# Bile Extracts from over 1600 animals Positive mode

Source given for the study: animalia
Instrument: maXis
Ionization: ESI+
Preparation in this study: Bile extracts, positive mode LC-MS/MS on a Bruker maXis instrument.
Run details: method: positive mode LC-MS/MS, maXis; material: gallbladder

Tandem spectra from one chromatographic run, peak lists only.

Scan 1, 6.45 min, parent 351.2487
105.070 → 8
107.089 → 6
131.088 → 7
145.090 → 8
184.073 → 18
187.153 → 6
209.114 → 10
349.230 → 38
349.355 → 6
351.247 → 100

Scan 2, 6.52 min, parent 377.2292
101.063 → 4
155.086 → 4
249.109 → 4
375.249 → 100
377.226 → 72

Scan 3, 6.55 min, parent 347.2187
95.090 → 11
105.072 → 8
119.088 → 8
129.074 → 8
131.089 → 8
157.100 → 9
215.179 → 15
329.211 → 17
345.228 → 8
347.217 → 100

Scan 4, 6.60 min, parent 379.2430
100.051 → 4
209.119 → 4
329.210 → 6
331.261 → 8
346.280 → 4
347.176 → 6
347.220 → 30
348.233 → 5
377.236 → 6
379.243 → 100

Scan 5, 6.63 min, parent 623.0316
331.957 → 14
393.971 → 22
413.978 → 18
415.971 → 16
455.985 → 21
475.994 → 26
477.990 → 41
540.004 → 100
558.020 → 35
623.034 → 95

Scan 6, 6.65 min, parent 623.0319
331.949 → 15
341.301 → 18
393.965 → 21
415.974 → 17
455.986 → 26
475.992 → 31
477.988 → 40
540.006 → 100
558.014 → 38
623.030 → 94

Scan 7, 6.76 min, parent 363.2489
96.091 → 6
100.082 → 5
119.093 → 7
153.094 → 6
161.046 → 5
171.092 → 6
301.215 → 5
357.999 → 5
361.277 → 6
363.248 → 100

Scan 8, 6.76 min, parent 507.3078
104.105 → 5
173.115 → 2
181.024 → 2
184.076 → 9
185.074 → 3
231.095 → 2
411.259 → 2
505.274 → 3
505.334 → 3
507.307 → 100

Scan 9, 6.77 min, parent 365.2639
97.081 → 4
105.071 → 6
107.090 → 5
109.007 → 3
149.098 → 3
293.206 → 4
331.266 → 3
363.200 → 9
363.247 → 41
365.264 → 100

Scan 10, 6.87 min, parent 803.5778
184.074 → 47
333.239 → 100
334.242 → 19
493.326 → 97
494.328 → 29
495.337 → 5

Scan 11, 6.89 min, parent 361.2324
109.104 → 5
121.108 → 7
130.074 → 4
171.078 → 4
176.076 → 5
209.115 → 11
219.140 → 5
319.221 → 5
359.253 → 5
361.234 → 100

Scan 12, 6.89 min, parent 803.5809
184.074 → 100
185.076 → 6
333.238 → 76
334.242 → 14
361.231 → 5
493.327 → 52
494.330 → 21
495.335 → 4

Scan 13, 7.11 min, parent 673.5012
331.222 → 13
363.249 → 7
365.264 → 100
366.267 → 22
367.277 → 7

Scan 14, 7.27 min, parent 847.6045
184.075 → 4
379.280 → 60
380.283 → 13
491.311 → 100
492.314 → 29
493.318 → 7
661.503 → 8
662.504 → 5
785.495 → 4

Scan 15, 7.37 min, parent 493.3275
104.110 → 3
125.002 → 1
184.074 → 17
209.118 → 1
491.312 → 3
493.326 → 100

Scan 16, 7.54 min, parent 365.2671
101.072 → 5
107.088 → 11
147.127 → 6
195.141 → 8
334.277 → 7
363.253 → 18
365.264 → 100

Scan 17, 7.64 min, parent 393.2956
104.114 → 2
109.103 → 2
135.111 → 2
136.063 → 2
179.010 → 2
184.075 → 5
264.254 → 3
327.227 → 3
391.259 → 3
393.293 → 100

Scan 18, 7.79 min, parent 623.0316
351.955 → 10
393.962 → 22
413.979 → 13
415.969 → 11
455.988 → 16
475.995 → 22
477.984 → 36
540.007 → 100
558.021 → 26
623.034 → 79

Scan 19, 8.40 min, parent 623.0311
331.952 → 13
393.969 → 18
413.978 → 16
455.989 → 14
475.986 → 25
477.987 → 45
540.007 → 100
540.996 → 13
558.020 → 24
623.029 → 77

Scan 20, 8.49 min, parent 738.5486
146.985 → 3
164.011 → 5
184.075 → 56
558.484 → 9
577.532 → 2
599.510 → 4
682.481 → 9
735.534 → 2
736.535 → 2
738.545 → 100

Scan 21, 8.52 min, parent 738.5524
120.967 → 3
146.985 → 6
164.011 → 12
184.076 → 63
558.465 → 6
577.516 → 5
599.506 → 3
682.458 → 4
735.568 → 4
738.547 → 100

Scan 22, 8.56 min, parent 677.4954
184.075 → 14
200.954 → 24
209.117 → 19
221.118 → 39
235.128 → 21
295.113 → 16
295.151 → 100
349.243 → 14
675.487 → 21
677.486 → 32

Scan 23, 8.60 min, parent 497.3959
115.094 → 5
158.966 → 18
184.078 → 23
226.955 → 10
270.311 → 7
381.810 → 5
494.570 → 19
495.350 → 5
495.559 → 16
497.390 → 100

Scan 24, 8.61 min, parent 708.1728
184.075 → 100
185.079 → 18
705.522 → 4
708.169 → 24

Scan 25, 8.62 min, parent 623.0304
415.948 → 17
415.971 → 20
455.989 → 20
476.004 → 20
477.988 → 36
540.009 → 100
541.010 → 16
558.024 → 24
621.466 → 17
623.037 → 89

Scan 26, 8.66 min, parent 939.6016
146.986 → 13
517.420 → 8
623.460 → 7
623.510 → 9
747.500 → 14
772.520 → 11
806.579 → 27
937.529 → 12
937.592 → 21
939.592 → 100

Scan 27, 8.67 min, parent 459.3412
98.058 → 4
120.968 → 17
138.981 → 4
161.140 → 3
184.887 → 5
233.089 → 9
257.151 → 3
457.313 → 6
459.338 → 100

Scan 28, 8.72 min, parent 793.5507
146.986 → 42
184.075 → 100
185.074 → 14
542.486 → 48
543.492 → 20
666.481 → 58
667.485 → 26
725.559 → 39
726.546 → 23
791.592 → 13

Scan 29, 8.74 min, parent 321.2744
96.068 → 4
108.070 → 4
109.081 → 17
122.085 → 4
150.130 → 5
184.894 → 8
292.232 → 7
302.288 → 4
318.313 → 5
319.309 → 100

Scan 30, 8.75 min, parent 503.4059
184.038 → 6
184.073 → 20
184.896 → 7
252.861 → 6
264.270 → 27
309.206 → 7
501.350 → 10
501.403 → 11
501.434 → 14
503.405 → 100

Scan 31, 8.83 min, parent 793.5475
146.985 → 37
184.074 → 100
185.082 → 9
226.954 → 8
542.490 → 75
543.495 → 24
666.489 → 80
667.494 → 33
725.558 → 58
726.564 → 26

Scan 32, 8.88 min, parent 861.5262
146.984 → 39
184.075 → 30
542.498 → 49
543.498 → 34
591.559 → 13
666.486 → 100
667.490 → 50
725.559 → 83
726.570 → 41
861.539 → 16

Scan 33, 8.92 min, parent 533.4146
135.001 → 8
158.972 → 7
200.958 → 14
226.952 → 10
286.258 → 6
298.278 → 6
435.343 → 7
531.407 → 22
531.462 → 11
533.420 → 100

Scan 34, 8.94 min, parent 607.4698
123.042 → 5
165.095 → 4
184.075 → 8
200.954 → 19
209.108 → 6
283.263 → 7
349.233 → 14
604.464 → 11
605.468 → 36
607.469 → 100

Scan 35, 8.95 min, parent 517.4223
161.134 → 9
184.888 → 13
235.134 → 6
243.210 → 8
262.257 → 12
339.158 → 7
471.415 → 7
515.397 → 30
515.446 → 14
517.417 → 100

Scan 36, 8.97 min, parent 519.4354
184.078 → 1
249.922 → 1
262.253 → 2
263.252 → 1
270.316 → 2
298.290 → 1
298.353 → 1
488.401 → 1
517.422 → 9
519.437 → 100

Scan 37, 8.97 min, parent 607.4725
200.953 → 23
305.203 → 17
306.210 → 6
349.224 → 8
350.169 → 4
350.243 → 4
603.456 → 4
604.494 → 5
605.474 → 38
607.471 → 100

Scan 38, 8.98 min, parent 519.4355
262.215 → 1
262.253 → 4
263.258 → 1
270.312 → 1
298.343 → 2
459.241 → 1
516.419 → 1
517.294 → 1
517.420 → 9
519.436 → 100

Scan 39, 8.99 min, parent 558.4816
107.089 → 3
158.961 → 6
216.919 → 10
226.957 → 6
229.256 → 2
300.291 → 2
539.497 → 3
555.458 → 7
556.604 → 3
558.484 → 100

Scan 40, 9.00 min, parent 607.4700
184.069 → 11
200.950 → 57
305.206 → 100
306.209 → 21
349.232 → 15
350.242 → 8
604.480 → 10
605.448 → 34
605.486 → 33
607.469 → 81

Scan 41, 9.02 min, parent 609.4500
200.953 → 42
226.951 → 13
305.210 → 100
306.215 → 18
336.918 → 12
606.428 → 17
606.506 → 12
607.393 → 18
607.463 → 81
609.454 → 97

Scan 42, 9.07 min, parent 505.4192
104.098 → 3
135.009 → 3
184.898 → 4
185.891 → 4
252.879 → 4
389.342 → 3
437.184 → 4
503.272 → 3
503.400 → 19
505.418 → 100

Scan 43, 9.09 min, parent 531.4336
200.947 → 7
226.950 → 4
417.275 → 5
417.322 → 18
418.337 → 9
459.318 → 5
475.360 → 5
529.403 → 9
529.442 → 7
531.436 → 100

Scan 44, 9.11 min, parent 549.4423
155.071 → 7
364.351 → 6
481.262 → 5
483.283 → 5
546.441 → 6
546.489 → 6
547.402 → 18
547.444 → 29
547.485 → 17
549.443 → 100

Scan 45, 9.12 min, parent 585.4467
184.893 → 10
305.209 → 100
306.210 → 25
582.254 → 6
583.452 → 6
585.444 → 91

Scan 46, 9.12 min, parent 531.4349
135.009 → 4
158.966 → 9
200.956 → 8
226.951 → 5
417.275 → 5
417.329 → 18
418.344 → 5
459.340 → 5
475.378 → 5
531.442 → 100

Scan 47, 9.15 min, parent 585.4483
135.006 → 7
164.906 → 5
226.943 → 5
305.208 → 85
306.210 → 19
307.197 → 5
333.214 → 5
333.240 → 6
583.601 → 8
585.452 → 100

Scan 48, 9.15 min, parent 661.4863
235.132 → 5
331.227 → 12
333.237 → 49
334.243 → 11
351.242 → 6
379.246 → 8
658.522 → 8
659.441 → 17
659.498 → 25
661.480 → 100

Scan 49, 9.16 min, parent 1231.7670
1119.648 → 14
1156.633 → 12
1156.695 → 14
1157.700 → 65
1158.689 → 47
1159.686 → 18
1175.711 → 15
1198.784 → 21
1199.782 → 24
1231.769 → 100

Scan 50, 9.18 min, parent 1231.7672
1120.633 → 19
1156.708 → 16
1157.680 → 63
1158.695 → 48
1159.686 → 20
1160.708 → 17
1175.703 → 17
1198.760 → 46
1199.787 → 26
1231.756 → 100

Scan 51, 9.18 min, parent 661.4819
109.097 → 9
262.233 → 11
262.250 → 14
264.265 → 14
333.237 → 100
334.238 → 25
379.242 → 11
658.521 → 19
659.489 → 26
661.480 → 100

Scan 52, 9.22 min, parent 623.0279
186.975 → 21
331.960 → 35
393.961 → 20
395.973 → 24
415.969 → 40
477.982 → 58
540.010 → 100
558.007 → 29
582.451 → 17
601.983 → 21

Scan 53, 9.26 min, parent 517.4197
146.974 → 1
223.054 → 2
226.939 → 1
247.119 → 1
293.160 → 6
299.047 → 1
444.703 → 1
515.386 → 3
515.450 → 2
517.420 → 100

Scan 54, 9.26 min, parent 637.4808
153.099 → 6
226.952 → 9
260.242 → 5
331.219 → 9
333.237 → 74
334.203 → 8
334.241 → 24
634.506 → 11
635.468 → 16
637.483 → 100

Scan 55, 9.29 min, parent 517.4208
104.112 → 2
134.104 → 2
262.228 → 2
264.269 → 3
293.144 → 1
293.171 → 2
313.247 → 1
313.282 → 1
515.428 → 3
517.422 → 100

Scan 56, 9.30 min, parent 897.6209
135.115 → 7
226.948 → 16
362.928 → 8
467.238 → 7
560.499 → 15
561.507 → 10
895.611 → 24
895.725 → 8
895.781 → 13
897.621 → 100

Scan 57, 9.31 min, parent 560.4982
226.946 → 1
240.254 → 1
243.180 → 1
270.251 → 1
290.207 → 1
307.234 → 1
333.231 → 3
557.453 → 2
558.487 → 1
560.499 → 100

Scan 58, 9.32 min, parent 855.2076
184.075 → 1
299.064 → 1
355.072 → 2
447.103 → 1
788.513 → 2
851.572 → 1
853.495 → 1
853.589 → 2
853.687 → 2
855.206 → 100

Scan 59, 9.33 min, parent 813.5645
146.984 → 18
184.074 → 90
239.095 → 25
285.005 → 15
299.059 → 36
355.064 → 21
781.543 → 16
810.531 → 17
811.594 → 47
813.567 → 100

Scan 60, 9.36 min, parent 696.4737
560.404 → 9
560.496 → 100
561.501 → 42
562.498 → 10

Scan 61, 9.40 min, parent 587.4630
305.116 → 4
305.206 → 53
306.206 → 17
333.238 → 26
334.222 → 4
335.237 → 3
350.263 → 2
475.308 → 3
585.460 → 6
587.459 → 100

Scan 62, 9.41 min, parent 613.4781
331.221 → 4
333.139 → 4
333.237 → 75
334.242 → 12
335.249 → 4
611.465 → 11
613.480 → 100

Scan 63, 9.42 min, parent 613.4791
333.238 → 72
334.242 → 18
611.471 → 10
613.478 → 100

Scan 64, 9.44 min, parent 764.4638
158.929 → 8
158.966 → 100
184.048 → 10
184.074 → 31
226.951 → 78
558.227 → 9
560.505 → 38
561.502 → 18
761.538 → 17
762.569 → 11

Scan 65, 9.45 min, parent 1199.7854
226.951 → 5
430.918 → 3
615.464 → 3
666.485 → 3
725.547 → 4
790.556 → 3
1197.739 → 11
1199.780 → 100

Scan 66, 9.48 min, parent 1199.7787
725.539 → 2
788.504 → 2
1197.745 → 5
1197.787 → 5
1199.772 → 100

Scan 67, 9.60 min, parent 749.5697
164.004 → 9
200.957 → 7
216.918 → 21
226.950 → 33
367.194 → 8
367.248 → 31
707.500 → 10
746.505 → 9
747.557 → 10
749.567 → 100

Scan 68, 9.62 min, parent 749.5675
135.005 → 6
164.014 → 9
167.981 → 5
200.948 → 5
216.923 → 8
226.958 → 9
270.986 → 5
367.245 → 39
747.532 → 5
749.568 → 100

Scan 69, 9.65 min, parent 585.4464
158.961 → 7
226.954 → 12
243.944 → 7
305.208 → 9
320.863 → 6
331.216 → 12
529.385 → 10
583.410 → 9
583.490 → 6
585.448 → 100

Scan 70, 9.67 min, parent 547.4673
200.899 → 14
216.925 → 20
298.341 → 48
299.248 → 14
481.261 → 20
483.290 → 24
545.359 → 19
545.443 → 49
545.496 → 17
547.470 → 100

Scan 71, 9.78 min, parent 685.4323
685.138 → 1
685.433 → 100
685.544 → 1

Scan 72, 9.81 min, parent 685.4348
685.435 → 100

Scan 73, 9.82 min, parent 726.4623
685.435 → 100
686.437 → 45
687.442 → 11

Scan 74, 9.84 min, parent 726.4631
685.435 → 100
686.439 → 45
687.441 → 10

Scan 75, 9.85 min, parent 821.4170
685.436 → 100
686.440 → 45
687.443 → 12

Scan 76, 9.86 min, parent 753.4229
184.073 → 4
216.917 → 5
226.958 → 4
483.272 → 4
685.434 → 100
686.435 → 53
687.448 → 15

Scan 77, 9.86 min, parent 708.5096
226.951 → 23
439.193 → 23
495.264 → 70
496.265 → 48
551.330 → 100
552.327 → 36
607.395 → 97
608.390 → 31
663.458 → 48
664.461 → 33

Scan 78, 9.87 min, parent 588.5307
134.997 → 3
136.060 → 2
158.961 → 3
200.954 → 4
247.084 → 4
305.214 → 3
333.187 → 3
333.225 → 4
586.515 → 2
588.529 → 100

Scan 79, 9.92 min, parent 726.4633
588.531 → 5
685.434 → 100
686.438 → 46
687.441 → 11

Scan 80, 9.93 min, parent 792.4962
146.982 → 11
158.965 → 100
184.072 → 24
226.954 → 60
542.505 → 21
588.538 → 33
589.537 → 24
607.381 → 12
666.483 → 21
725.575 → 17

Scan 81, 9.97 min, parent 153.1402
96.087 → 5
111.097 → 8
123.080 → 4
153.139 → 100

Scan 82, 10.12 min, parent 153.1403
96.086 → 10
97.050 → 6
125.106 → 15
138.116 → 5
153.140 → 100

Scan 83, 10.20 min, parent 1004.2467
158.966 → 7
226.951 → 61
294.949 → 8
301.054 → 9
357.066 → 9
362.919 → 12
430.879 → 9
798.498 → 10
799.556 → 8
1004.249 → 100

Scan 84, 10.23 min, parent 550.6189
149.064 → 4
240.261 → 4
250.999 → 5
451.262 → 6
483.244 → 10
483.284 → 18
548.499 → 7
550.627 → 100

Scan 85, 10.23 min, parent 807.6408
146.983 → 47
184.043 → 14
184.076 → 31
226.952 → 40
264.267 → 26
601.506 → 14
623.485 → 25
624.500 → 23
747.418 → 21
807.650 → 100

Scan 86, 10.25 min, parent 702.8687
158.965 → 14
184.073 → 100
185.076 → 7
226.911 → 8
226.950 → 94
227.963 → 4
362.930 → 5

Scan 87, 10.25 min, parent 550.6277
176.022 → 4
182.180 → 4
240.268 → 7
241.271 → 4
481.249 → 5
483.263 → 8
548.419 → 4
548.501 → 7
548.610 → 4
550.624 → 100

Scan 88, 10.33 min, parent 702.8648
135.007 → 4
158.964 → 25
184.074 → 82
185.079 → 7
226.951 → 100
294.935 → 5
362.927 → 9

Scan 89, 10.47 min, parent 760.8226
158.971 → 10
184.074 → 100
185.075 → 5
200.955 → 8
216.922 → 31
226.949 → 50
294.941 → 6
352.902 → 7
362.927 → 8
758.584 → 6

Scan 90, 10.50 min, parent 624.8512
158.966 → 20
200.954 → 11
216.922 → 14
226.952 → 38
322.241 → 12
354.262 → 12
355.262 → 12
540.009 → 16
622.028 → 100
623.030 → 24

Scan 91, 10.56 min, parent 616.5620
135.005 → 6
158.907 → 6
158.943 → 6
183.033 → 6
216.918 → 8
226.955 → 8
252.274 → 7
264.258 → 8
483.278 → 10
616.559 → 100

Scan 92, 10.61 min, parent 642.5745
200.951 → 12
226.962 → 4
262.250 → 10
264.271 → 36
282.281 → 6
285.918 → 3
374.983 → 4
437.099 → 4
504.970 → 3
642.575 → 100

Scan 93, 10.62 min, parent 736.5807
158.965 → 14
184.076 → 8
200.945 → 9
226.951 → 27
270.991 → 7
327.227 → 4
668.592 → 100
669.602 → 42
670.591 → 16
692.513 → 5

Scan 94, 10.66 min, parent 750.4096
135.005 → 4
226.953 → 6
616.562 → 15
617.553 → 7
709.376 → 100
710.381 → 50
711.264 → 9
711.380 → 54
712.385 → 20

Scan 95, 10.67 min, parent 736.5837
226.955 → 18
668.436 → 5
668.596 → 100
669.599 → 51
670.599 → 14

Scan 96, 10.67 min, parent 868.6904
158.968 → 39
200.954 → 6
226.949 → 49
362.924 → 5
430.875 → 6
668.538 → 6
668.590 → 17
798.524 → 11
866.802 → 5
868.684 → 100

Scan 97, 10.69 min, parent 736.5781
158.968 → 5
226.951 → 12
668.445 → 5
668.597 → 100
669.485 → 5
669.595 → 37
670.547 → 5
670.606 → 7

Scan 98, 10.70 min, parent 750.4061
226.954 → 14
270.980 → 7
616.553 → 23
693.316 → 5
709.378 → 100
710.229 → 6
710.382 → 28
711.372 → 42
712.370 → 13
750.398 → 7

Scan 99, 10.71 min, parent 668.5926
135.007 → 2
158.946 → 1
158.967 → 2
200.949 → 1
200.962 → 1
226.951 → 6
294.936 → 1
311.265 → 1
311.296 → 2
668.592 → 100

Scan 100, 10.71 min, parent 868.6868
158.964 → 23
200.945 → 3
226.948 → 21
270.991 → 3
362.911 → 4
461.175 → 3
668.600 → 9
798.481 → 5
799.524 → 3
868.683 → 100

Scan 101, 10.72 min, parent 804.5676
146.989 → 8
184.069 → 27
226.954 → 45
623.498 → 15
668.459 → 7
668.590 → 100
669.583 → 48
670.618 → 13
747.485 → 7
748.488 → 10

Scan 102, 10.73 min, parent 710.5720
158.965 → 14
200.951 → 13
226.942 → 17
243.942 → 6
256.273 → 5
642.573 → 100
643.498 → 5
643.591 → 50
644.577 → 11
707.569 → 9

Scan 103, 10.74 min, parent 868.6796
158.935 → 4
158.964 → 18
200.942 → 5
226.950 → 45
294.940 → 4
362.921 → 5
430.911 → 8
668.593 → 5
799.523 → 4
868.682 → 100

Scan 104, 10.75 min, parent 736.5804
158.970 → 11
226.953 → 28
668.463 → 9
668.507 → 24
668.593 → 100
669.512 → 7
669.596 → 40
670.556 → 6
670.608 → 7
733.576 → 6

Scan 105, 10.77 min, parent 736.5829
135.008 → 11
158.967 → 11
200.959 → 14
226.951 → 49
668.484 → 12
668.592 → 100
669.559 → 17
669.612 → 33
670.600 → 10
733.565 → 12

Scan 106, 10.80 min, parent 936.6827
158.965 → 25
216.921 → 9
226.955 → 48
362.924 → 13
430.931 → 11
868.693 → 100
869.620 → 20
869.683 → 40
870.695 → 16
871.711 → 12

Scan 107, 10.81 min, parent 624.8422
200.946 → 8
216.925 → 10
226.952 → 23
263.254 → 6
264.271 → 7
393.966 → 8
477.990 → 11
539.995 → 13
622.025 → 100
623.038 → 24

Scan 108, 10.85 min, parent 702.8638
158.965 → 23
184.073 → 43
185.081 → 5
226.952 → 100
294.938 → 6
362.923 → 10
642.577 → 4

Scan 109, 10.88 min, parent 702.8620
158.966 → 14
184.073 → 48
226.951 → 100
294.937 → 5
362.927 → 7

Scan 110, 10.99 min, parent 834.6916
135.007 → 6
146.956 → 7
158.963 → 17
184.070 → 14
226.953 → 100
294.943 → 15
362.923 → 31
430.916 → 14
498.908 → 10
566.814 → 7

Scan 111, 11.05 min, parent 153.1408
96.085 → 4
111.096 → 5
125.112 → 13
137.107 → 5
153.141 → 100

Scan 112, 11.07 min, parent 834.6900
158.962 → 21
184.071 → 15
226.954 → 100
362.926 → 19
430.913 → 11
630.585 → 5
634.897 → 4
834.679 → 60

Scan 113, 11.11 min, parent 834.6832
135.003 → 7
146.987 → 7
158.969 → 21
184.072 → 12
226.952 → 100
227.956 → 8
294.943 → 8
362.930 → 39
430.918 → 19
834.686 → 64

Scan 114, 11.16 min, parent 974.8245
226.950 → 100
228.951 → 8
294.942 → 12
362.922 → 43
430.850 → 7
430.900 → 24
498.865 → 7
498.902 → 14
566.890 → 7
905.752 → 6

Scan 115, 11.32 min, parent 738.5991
158.967 → 15
200.957 → 6
226.957 → 21
329.244 → 7
670.443 → 6
670.610 → 100
671.449 → 6
671.616 → 59
672.601 → 15
672.643 → 10

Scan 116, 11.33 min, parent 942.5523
146.983 → 8
158.965 → 48
226.864 → 7
226.920 → 20
226.952 → 100
362.926 → 10
430.907 → 7
670.556 → 6
670.607 → 23
671.606 → 7

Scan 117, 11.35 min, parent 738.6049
158.964 → 5
226.954 → 13
670.609 → 100
671.615 → 44
672.613 → 11

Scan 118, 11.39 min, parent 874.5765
146.984 → 7
158.935 → 5
158.967 → 100
226.952 → 84
227.948 → 7
670.563 → 7
670.614 → 23
671.602 → 12
748.484 → 6
806.577 → 5
